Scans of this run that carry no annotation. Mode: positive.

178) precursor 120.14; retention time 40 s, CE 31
<peaks>
'74.09': 907
'102.06': 999
</peaks>

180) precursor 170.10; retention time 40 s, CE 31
<peaks>
'56.10': 52
'72.13': 569
'74.06': 357
'78.07': 999
'79.16': 44
'102.08': 34
'122.96': 26
'134.16': 61
'151.02': 100
'152.05': 788
'153.14': 62
</peaks>

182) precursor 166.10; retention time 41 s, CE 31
<peaks>
'56.11': 57
'74.12': 350
'75.09': 999
'102.10': 39
'119.97': 27
'131.12': 64
'147.91': 72
'149.04': 768
</peaks>

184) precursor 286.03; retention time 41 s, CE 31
<peaks>
'267.98': 999
</peaks>

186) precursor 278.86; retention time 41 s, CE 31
<peaks>
'204.84': 35
'225.05': 32
'226.18': 34
'243.08': 214
'244.05': 32
'260.94': 999
</peaks>

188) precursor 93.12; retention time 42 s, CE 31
<peaks>
'57.14': 78
'75.17': 999
</peaks>

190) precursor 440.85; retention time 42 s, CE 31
<peaks>
'225.05': 29
'260.97': 663
'278.82': 526
'324.94': 288
'342.54': 64
'386.96': 20
'422.90': 999
</peaks>

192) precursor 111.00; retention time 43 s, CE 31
<peaks>
'55.23': 99
'57.37': 45
'67.14': 200
'68.13': 184
'69.17': 631
'81.44': 97
'82.19': 157
'83.20': 999
'84.14': 27
'93.19': 868
'94.12': 152
'101.16': 143
'103.02': 50
</peaks>

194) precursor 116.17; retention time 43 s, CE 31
<peaks>
'70.10': 999
'71.16': 28
</peaks>

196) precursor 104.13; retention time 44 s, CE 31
<peaks>
'58.15': 230
'86.04': 999
</peaks>

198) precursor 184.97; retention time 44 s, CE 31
<peaks>
'57.19': 21
'60.24': 25
'75.15': 39
'86.24': 253
'93.07': 999
'110.09': 57
'125.10': 62
'139.16': 40
'156.19': 39
'157.12': 35
'166.10': 30
'167.07': 80
</peaks>

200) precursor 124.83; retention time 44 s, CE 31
<peaks>
'57.18': 218
'59.48': 105
'68.20': 251
'81.26': 643
'82.21': 255
'83.25': 115
'92.19': 135
'95.11': 184
'96.11': 724
'97.16': 999
'106.17': 300
'107.23': 922
'109.02': 100
'125.12': 141
</peaks>

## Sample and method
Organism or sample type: Rattus norvegicus
Instrument: Thermo Q Exactive Orbitrap
Study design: Study of cerebral metabolite pools in rat brain after acute cocaine injection and after withdrawal following repeated cocaine, compared with controls.
Method: positive mode, reversed phase C18-PFP
Material: brain tissue
Run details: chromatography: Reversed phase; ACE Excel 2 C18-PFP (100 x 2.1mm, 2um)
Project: Cocaine administration and withdrawal
